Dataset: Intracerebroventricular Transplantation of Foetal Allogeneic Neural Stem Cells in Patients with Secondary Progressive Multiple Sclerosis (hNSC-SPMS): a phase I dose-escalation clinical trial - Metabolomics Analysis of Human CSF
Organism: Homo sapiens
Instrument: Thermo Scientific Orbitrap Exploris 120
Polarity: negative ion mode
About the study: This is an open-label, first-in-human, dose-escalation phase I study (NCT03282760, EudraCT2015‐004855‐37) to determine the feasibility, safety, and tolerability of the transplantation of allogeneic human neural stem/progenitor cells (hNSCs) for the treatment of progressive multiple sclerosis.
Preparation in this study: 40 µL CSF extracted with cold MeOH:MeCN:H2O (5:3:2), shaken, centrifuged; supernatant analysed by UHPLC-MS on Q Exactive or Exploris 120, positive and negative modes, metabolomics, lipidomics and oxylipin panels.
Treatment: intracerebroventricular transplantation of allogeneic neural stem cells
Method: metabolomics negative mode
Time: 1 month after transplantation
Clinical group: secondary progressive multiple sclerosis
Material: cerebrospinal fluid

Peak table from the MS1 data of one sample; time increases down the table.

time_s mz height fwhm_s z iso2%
156 275.036 8.7e4 5 - -
156 653.459 7.8e4 2 - -
157 367.262 1.2e6 12 - -
157 391.315 9.8e5 12 - -
157 709.056 1.6e5 1 1 -
157 673.079 1.3e5 2 - -
157 418.344 1.2e5 5 - -
157 171.139 1.0e5 9 - -
157 527.253 9.5e4 8 - -
157 471.264 8.1e4 2 - -
157 135.042 7.9e4 5 - -
157 513.088 1.0e6 1 1 38
157 537.132 5.1e5 1 1 -
157 423.074 3.9e5 5 - -
157 477.111 3.8e5 1 - -
157 387.061 3.7e5 1 - -
157 720.149 1.3e5 4 - -
157 609.154 1.0e5 2 - -
157 306.197 9.5e4 2 - -
157 357.050 8.7e4 1 - -
157 351.052 7.4e4 4 - -
157 647.110 1.3e6 1 1 69
157 357.014 6.0e5 2 1 25
157 600.110 3.6e5 2 1 26
157 674.128 3.6e5 1 1 -
157 655.422 3.2e5 1 - -
157 659.027 2.6e5 1 1 42
157 377.004 2.3e5 2 - -
157 375.025 2.0e5 4 - -
157 645.130 1.9e5 3 1 72
157 520.104 1.7e5 2 - -
157 933.129 1.7e5 7 1 -
157 785.054 1.5e5 2 - -
157 787.052 1.3e5 2 - -
157 898.153 9.7e4 6 - -
157 947.181 9.5e4 2 - -
157 655.050 8.4e4 2 - -
157 466.310 7.6e4 2 - -
157 616.105 9.5e5 2 1 26
157 389.077 7.7e5 1 1 -
157 126.965 6.7e5 7 - -
157 391.019 6.3e5 2 - -
157 299.044 3.5e5 2 - -
157 167.020 2.7e5 1 - -
157 277.217 1.9e5 1 - -
157 507.085 1.8e5 2 - -
157 318.980 1.2e5 1 - -
157 670.175 8.4e4 2 - -
158 307.194 1.0e5 3 - -
158 449.044 5.4e5 2 1 42
158 553.109 4.6e5 2 1 21
158 581.104 2.6e5 2 1 -
158 671.045 1.6e5 2 - -
158 672.045 1.4e5 1 - -
158 731.048 1.3e5 1 - -
158 393.016 1.1e5 2 - -
158 953.177 9.4e4 3 1 -
158 809.044 7.8e4 4 - -
158 426.071 7.4e4 4 - -
158 676.108 4.6e5 2 1 30
158 595.102 4.5e5 2 1 -
158 729.083 4.1e5 1 1 -
158 327.233 4.0e5 1 - -
158 613.076 3.2e5 2 1 32
158 805.105 2.5e5 6 1 -
158 752.106 2.4e5 1 - -
158 227.202 2.3e5 2 - -
158 467.124 1.8e5 2 - -
158 535.098 1.6e5 2 1 -
158 377.290 1.6e5 11 - -
158 674.096 1.6e5 2 - -
158 392.019 1.5e5 2 - -
158 433.012 1.4e5 2 - -
158 619.102 1.2e5 2 - -
158 509.064 1.2e5 2 - -
158 789.145 7.8e5 5 - -
158 671.268 3.8e5 1 1 -
158 753.226 3.1e5 1 - -
158 649.053 3.0e5 2 1 59
158 681.297 2.5e5 1 - -
159 893.156 1.1e6 7 1 69
159 65.015 5.2e5 5 - -
159 956.151 1.2e5 4 1 -
159 655.068 7.1e4 3 - -
159 929.133 3.8e5 8 1 108
159 569.497 1.9e5 1 - -
159 537.114 1.5e5 2 - -
159 321.205 7.5e4 1 - -
159 647.110 1.1e6 1 1 57
159 790.145 5.9e5 4 1 34
159 861.075 5.2e5 4 1 66
159 803.107 4.5e5 8 - -
159 674.128 3.7e5 1 1 38
159 315.058 3.0e5 1 - -
159 298.051 1.2e5 4 - -
159 657.138 1.1e5 1 - -
159 598.081 8.1e4 3 - -
159 819.137 1.6e5 2 1 52
159 349.055 1.4e5 11 - -
159 633.057 1.3e5 3 1 -
159 611.133 1.2e5 2 - -
159 387.275 1.0e5 3 - -
159 793.141 9.3e4 3 - -
159 377.299 8.9e4 8 - -
159 143.035 6.5e4 4 - -
160 537.132 6.2e5 1 1 18
160 136.863 4.5e5 6 - -
160 261.985 8.6e4 3 - -
160 157.087 8.2e4 4 - -
160 725.087 1.1e6 1 1 58
160 78.919 5.0e5 18 - -
160 375.275 5.0e5 1 1 -
160 513.088 4.2e5 1 1 52
160 463.328 1.7e5 1 - -
160 93.021 1.6e5 5 - -
160 351.231 1.4e5 1 - -
160 540.106 1.1e5 1 - -
160 786.110 9.9e4 6 - -
160 133.992 6.6e4 5 - -
161 790.035 2.9e5 1 - -
161 753.103 1.9e5 2 - -
161 138.860 1.2e5 6 - -
161 94.981 3.8e5 2 - -
161 88.004 3.6e5 2 - -
161 789.034 3.4e5 1 - -
161 275.054 3.3e5 2 - -
161 99.926 2.9e5 8 - -
161 348.075 2.4e5 2 1 48
161 101.024 1.9e5 2 - -
161 240.077 1.8e5 2 - -
161 156.912 1.4e5 3 - -
161 160.937 1.4e5 2 - -
161 201.906 1.3e5 4 - -
161 282.070 1.3e5 1 - -
161 285.083 1.3e5 2 - -
161 365.088 1.1e5 3 - -
161 94.925 1.0e5 5 - -
161 551.363 8.4e4 6 - -
161 147.019 8.1e4 4 - -
161 239.078 1.2e6 2 1 7
161 281.070 6.7e5 2 - -
161 659.027 5.6e5 2 1 41
161 127.001 5.3e5 2 - -
161 315.093 5.0e5 2 - -
161 358.104 4.8e5 1 - -
161 521.137 4.8e5 2 - -
161 116.972 4.5e5 1 - -
161 143.991 4.2e5 1 - -
161 375.114 3.8e5 2 - -
161 785.054 3.6e5 2 1 80
161 593.177 3.6e5 2 1 -
161 128.035 3.0e5 1 - -
161 749.077 2.9e5 1 1 -
161 317.037 2.8e5 1 - -
161 119.947 2.7e5 2 - -
161 129.056 2.5e5 2 - -
161 130.957 2.4e5 1 - -
161 167.020 2.3e5 2 - -
161 408.998 2.2e5 1 - -
161 149.061 2.2e5 2 - -
161 121.030 1.9e5 2 - -
161 449.098 1.9e5 1 - -
161 825.142 1.9e5 1 1 53
161 365.164 1.7e5 2 - -
161 172.958 1.7e5 2 - -
161 156.001 1.6e5 2 - -
161 391.125 1.5e5 1 - -
161 103.004 1.5e5 2 - -
161 535.412 1.4e5 4 - -
161 433.042 1.3e5 2 - -
161 156.999 1.1e5 1 - -
161 279.164 9.8e4 5 - -
161 179.035 9.4e4 2 - -
161 114.020 9.3e4 3 - -
161 117.020 8.9e4 4 - -
161 657.066 7.1e4 2 - -
161 474.388 6.9e4 7 - -
161 221.067 6.8e4 2 - -
161 227.202 9.6e5 2 - -
161 374.117 9.2e5 2 1 -
161 731.067 8.7e5 2 - -
161 349.073 8.7e5 2 1 -
161 89.024 7.1e5 2 - -
161 732.067 6.9e5 2 1 38
161 221.121 5.1e5 11 1 -
161 103.040 2.8e5 2 - -
161 469.283 2.1e5 2 - -
161 277.051 1.9e5 2 - -
161 163.040 1.8e5 2 - -
161 159.066 1.5e5 2 - -
161 507.031 1.5e5 2 - -
161 89.042 1.5e5 1 - -
161 136.991 1.4e5 1 - -
161 201.957 1.4e5 2 - -
161 117.056 1.2e5 2 - -
161 309.174 1.0e5 6 - -
161 266.151 1.0e5 3 - -
161 403.325 9.8e4 5 - -
161 446.242 9.7e4 3 - -
161 156.991 9.4e4 2 - -
